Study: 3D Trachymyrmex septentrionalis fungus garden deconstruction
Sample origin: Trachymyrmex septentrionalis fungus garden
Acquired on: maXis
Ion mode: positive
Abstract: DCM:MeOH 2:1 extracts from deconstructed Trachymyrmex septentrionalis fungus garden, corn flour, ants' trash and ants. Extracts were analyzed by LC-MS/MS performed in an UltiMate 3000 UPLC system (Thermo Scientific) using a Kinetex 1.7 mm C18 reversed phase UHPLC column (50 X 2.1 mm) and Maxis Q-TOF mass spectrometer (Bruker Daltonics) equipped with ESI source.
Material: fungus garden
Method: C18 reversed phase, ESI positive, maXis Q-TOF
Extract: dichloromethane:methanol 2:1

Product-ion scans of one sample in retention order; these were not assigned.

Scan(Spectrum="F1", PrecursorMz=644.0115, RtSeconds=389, mass_to_charge=np.array([164.107,319.222,320.227,349.156,350.163,351.160,351.249,464.367,642.402,644.009]), RelativeIntensity=np.array([17,62,10,17,16,100,12,12,16,11]))

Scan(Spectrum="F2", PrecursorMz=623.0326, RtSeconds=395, mass_to_charge=np.array([331.952,393.972,413.977,415.972,455.988,475.995,477.989,540.006,558.015,623.032]), RelativeIntensity=np.array([12,25,18,15,22,24,43,100,35,89]))

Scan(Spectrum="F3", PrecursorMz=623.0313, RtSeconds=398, mass_to_charge=np.array([393.971,413.977,415.973,455.988,475.993,477.990,540.006,541.009,558.016,623.031]), RelativeIntensity=np.array([22,17,15,20,23,40,100,12,33,99]))

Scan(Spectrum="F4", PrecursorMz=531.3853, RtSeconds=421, mass_to_charge=np.array([165.093,251.048,307.035,307.112,349.192,363.170,368.348,381.185,419.233,531.387]), RelativeIntensity=np.array([1,3,1,9,1,12,1,1,3,100]))

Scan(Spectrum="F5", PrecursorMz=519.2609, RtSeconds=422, mass_to_charge=np.array([184.070,251.048,252.046,298.349,307.109,308.108,363.171,364.178,420.232,519.261]), RelativeIntensity=np.array([1,9,2,2,10,3,14,5,1,100]))

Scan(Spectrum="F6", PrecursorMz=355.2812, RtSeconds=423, mass_to_charge=np.array([102.093,109.106,258.171,296.332,297.334,311.289,312.298,336.366,338.379,355.281]), RelativeIntensity=np.array([3,3,3,8,5,7,4,2,11,100]))

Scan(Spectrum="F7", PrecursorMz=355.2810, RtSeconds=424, mass_to_charge=np.array([117.073,123.113,202.111,258.171,296.332,297.327,311.296,338.376,339.378,355.281]), RelativeIntensity=np.array([4,6,5,17,57,8,13,67,23,100]))

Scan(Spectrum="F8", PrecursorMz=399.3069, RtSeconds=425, mass_to_charge=np.array([102.095,133.104,161.089,187.149,311.289,327.267,354.282,355.291,382.274,399.306]), RelativeIntensity=np.array([10,10,8,7,14,7,10,7,6,100]))

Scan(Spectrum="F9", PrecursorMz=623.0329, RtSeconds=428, mass_to_charge=np.array([331.953,393.970,413.976,415.972,455.987,475.993,477.990,540.007,558.018,623.031]), RelativeIntensity=np.array([13,21,18,15,24,24,39,100,33,90]))

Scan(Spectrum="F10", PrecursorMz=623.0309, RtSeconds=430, mass_to_charge=np.array([331.954,393.970,413.977,455.987,475.992,477.990,540.006,541.007,558.017,623.032]), RelativeIntensity=np.array([12,26,17,22,25,38,100,13,30,97]))

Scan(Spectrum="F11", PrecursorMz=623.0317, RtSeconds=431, mass_to_charge=np.array([393.972,413.977,415.971,455.987,475.992,477.990,540.006,541.008,558.017,623.033]), RelativeIntensity=np.array([23,13,13,20,22,37,100,11,32,95]))

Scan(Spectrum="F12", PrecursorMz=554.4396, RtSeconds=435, mass_to_charge=np.array([102.094,115.040,123.117,283.264,284.263,340.320,341.324,366.331,481.290,554.446]), RelativeIntensity=np.array([8,7,14,45,10,100,29,6,6,8]))

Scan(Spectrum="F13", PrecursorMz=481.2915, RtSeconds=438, mass_to_charge=np.array([355.223,356.227,357.232,373.235,481.290]), RelativeIntensity=np.array([54,12,1,2,100]))

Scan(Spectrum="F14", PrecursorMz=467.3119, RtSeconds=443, mass_to_charge=np.array([102.092,123.120,168.149,311.292,312.297,328.318,368.352,369.348,465.294,467.310]), RelativeIntensity=np.array([16,17,7,67,22,21,81,17,15,100]))

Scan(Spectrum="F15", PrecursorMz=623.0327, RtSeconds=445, mass_to_charge=np.array([331.953,393.970,413.977,415.974,455.986,475.994,477.988,540.005,558.018,623.032]), RelativeIntensity=np.array([13,22,16,16,20,23,43,100,38,98]))

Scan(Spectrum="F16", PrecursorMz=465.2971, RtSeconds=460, mass_to_charge=np.array([123.076,203.121,225.050,279.146,338.222,368.344,413.370,437.311,462.379,465.295]), RelativeIntensity=np.array([4,5,4,4,5,7,4,9,6,100]))

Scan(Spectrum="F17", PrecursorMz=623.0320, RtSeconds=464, mass_to_charge=np.array([331.953,393.970,413.976,415.969,455.987,475.993,477.989,540.007,558.016,623.033]), RelativeIntensity=np.array([13,24,16,14,18,21,38,100,35,97]))

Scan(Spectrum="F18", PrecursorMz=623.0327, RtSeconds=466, mass_to_charge=np.array([331.954,393.970,413.977,455.988,475.992,477.988,540.006,541.010,558.016,623.033]), RelativeIntensity=np.array([13,24,18,21,21,38,100,13,37,94]))

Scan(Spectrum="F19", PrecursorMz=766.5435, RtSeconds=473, mass_to_charge=np.array([122.103,164.012,184.072,200.166,213.120,315.227,435.297,459.307,627.454,766.546]), RelativeIntensity=np.array([2,4,37,3,3,2,2,2,3,100]))

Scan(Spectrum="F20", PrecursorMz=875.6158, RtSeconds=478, mass_to_charge=np.array([184.074,259.174,449.300,450.302,451.311,453.335,465.335,466.337,467.316,511.283]), RelativeIntensity=np.array([52,8,100,28,28,24,71,23,21,8]))

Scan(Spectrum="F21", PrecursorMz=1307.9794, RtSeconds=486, mass_to_charge=np.array([451.318,452.321,453.324,469.328,470.333,879.648,880.652]), RelativeIntensity=np.array([100,31,5,22,7,11,7]))

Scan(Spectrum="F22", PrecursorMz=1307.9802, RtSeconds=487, mass_to_charge=np.array([451.316,452.321,453.323,469.328,470.332,492.343,879.651,880.654]), RelativeIntensity=np.array([100,31,4,22,6,2,5,3]))

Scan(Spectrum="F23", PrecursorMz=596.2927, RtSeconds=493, mass_to_charge=np.array([123.120,284.334,441.214,497.276,498.277,592.670,593.379,593.679,594.681,596.293]), RelativeIntensity=np.array([1,1,1,13,2,10,1,41,14,100]))

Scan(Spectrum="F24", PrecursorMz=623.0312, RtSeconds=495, mass_to_charge=np.array([351.961,393.971,413.977,415.974,455.989,475.994,477.988,540.006,558.018,623.032]), RelativeIntensity=np.array([12,23,14,12,19,20,42,98,28,100]))

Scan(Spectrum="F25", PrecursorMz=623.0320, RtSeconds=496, mass_to_charge=np.array([331.954,393.971,413.978,455.986,475.994,477.989,540.005,541.009,558.018,623.031]), RelativeIntensity=np.array([13,20,13,21,21,39,100,15,32,98]))

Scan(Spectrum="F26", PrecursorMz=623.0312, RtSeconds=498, mass_to_charge=np.array([393.972,413.976,415.973,455.986,475.994,477.988,540.006,541.007,558.016,623.031]), RelativeIntensity=np.array([20,13,15,21,25,39,100,13,28,96]))

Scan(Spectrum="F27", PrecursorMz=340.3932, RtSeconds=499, mass_to_charge=np.array([100.078,134.096,223.096,255.284,256.272,267.201,338.282,338.344,338.376,340.392]), RelativeIntensity=np.array([1,5,1,1,1,3,13,2,1,100]))

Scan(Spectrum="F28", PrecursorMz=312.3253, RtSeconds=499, mass_to_charge=np.array([98.989,111.044,145.104,156.141,185.127,195.107,228.224,268.281,310.313,312.324]), RelativeIntensity=np.array([3,2,2,4,3,2,3,2,10,100]))

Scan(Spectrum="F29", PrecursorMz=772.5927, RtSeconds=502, mass_to_charge=np.array([184.074,245.226,257.227,274.252,275.237,280.264,292.263,293.263,300.288,592.534]), RelativeIntensity=np.array([100,8,16,17,33,8,22,9,49,9]))

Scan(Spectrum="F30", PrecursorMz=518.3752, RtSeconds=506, mass_to_charge=np.array([249.067,305.129,306.134,361.192,362.195,417.254,418.258,419.260,473.316,474.323]), RelativeIntensity=np.array([6,27,5,100,19,32,7,2,9,4]))
